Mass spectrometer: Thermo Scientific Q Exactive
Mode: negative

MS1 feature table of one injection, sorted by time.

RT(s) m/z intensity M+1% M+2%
665 116.973 2.6e5 - -
666 185.158 7.6e5 - -
666 221.160 2.2e5 - -
667 116.973 2.9e5 - -
668 91.031 5.1e5 - -
668 106.041 2.2e5 - -
668 75.009 7.2e5 - -
669 184.994 6.7e5 - -
669 244.972 3.3e5 - -
669 116.031 3.1e5 - -
669 245.223 3.2e5 - -
670 184.996 9.9e5 - -
670 179.038 7.8e5 - -
670 244.975 4.8e5 - -
670 145.030 2.6e5 - -
670 92.006 2.3e5 - -
670 366.150 7.2e5 - -
670 196.054 8.2e5 - -
670 91.031 6.0e5 - -
671 245.219 5.2e5 - -
671 73.020 3.6e5 - -
671 221.158 2.8e5 - -
671 248.198 2.8e5 - -
672 191.020 2.7e5 - -
672 117.929 2.3e5 - -
673 101.024 6.0e5 - -
673 112.986 5.5e5 - -
673 106.041 4.0e5 - -
673 128.072 3.8e5 - -
674 75.009 7.0e5 - -
674 119.017 8.2e5 - -
674 316.171 2.0e5 - -
674 437.154 8.9e5 10 -
674 273.053 4.2e5 - -
674 459.137 2.5e5 - -
674 381.135 2.0e5 - -
674 207.081 2.0e5 - -
675 215.033 3.1e5 - -
675 389.121 4.9e5 - -
675 184.978 3.8e5 - -
675 187.061 2.0e5 - -
675 244.948 1.9e5 - -
675 202.072 2.9e5 - -
675 289.050 2.6e5 - -
675 112.986 5.7e5 - -
675 145.014 4.5e5 - -
675 87.027 2.9e5 - -
675 145.030 2.8e5 - -
675 365.139 2.6e5 - -
676 184.998 7.5e5 - -
676 244.979 3.8e5 - -
676 220.951 2.1e5 - -
676 92.007 1.9e5 - -
676 247.951 1.9e5 - -
676 119.017 8.8e5 - -
676 147.030 7.7e5 - -
676 91.031 7.6e5 - -
677 189.060 3.8e5 - -
677 197.055 2.4e5 - -
677 183.070 8.3e5 - -
677 74.044 1.9e5 - -
678 187.080 1.5e6 - -
678 222.047 8.5e5 - -
678 165.040 5.8e5 - -
678 221.157 3.5e5 - -
678 75.009 7.4e5 - -
678 453.163 3.6e5 - -
679 166.062 8.4e5 - -
679 431.181 5.8e5 - -
679 131.044 5.2e5 - -
679 90.019 1.5e6 - -
679 148.052 5.3e5 - -
679 231.082 4.7e5 - -
679 242.052 2.9e5 - -
679 73.020 4.2e5 - -
679 87.027 2.8e5 - -
679 189.077 2.7e5 - -
679 363.099 2.0e5 - -
679 326.097 1.9e5 - -
680 104.035 3.6e5 - -
680 239.077 5.9e5 - -
680 76.039 1.9e5 - -
680 103.004 7.9e5 - -
680 122.045 5.6e5 - -
680 369.153 2.0e5 - -
681 89.043 1.5e6 - -
681 250.076 5.6e5 - -
681 116.973 2.8e5 - -
681 148.044 2.8e5 - -
681 184.995 1.3e6 - -
681 117.038 9.6e5 - -
681 244.973 6.3e5 - -
681 185.160 4.4e5 - -
681 205.051 3.1e5 - -
681 247.945 2.8e5 - -
681 249.069 2.2e5 - -
681 245.225 2.1e5 - -
681 74.003 1.9e5 - -
681 75.009 8.0e5 - -
681 247.082 1.9e5 - -
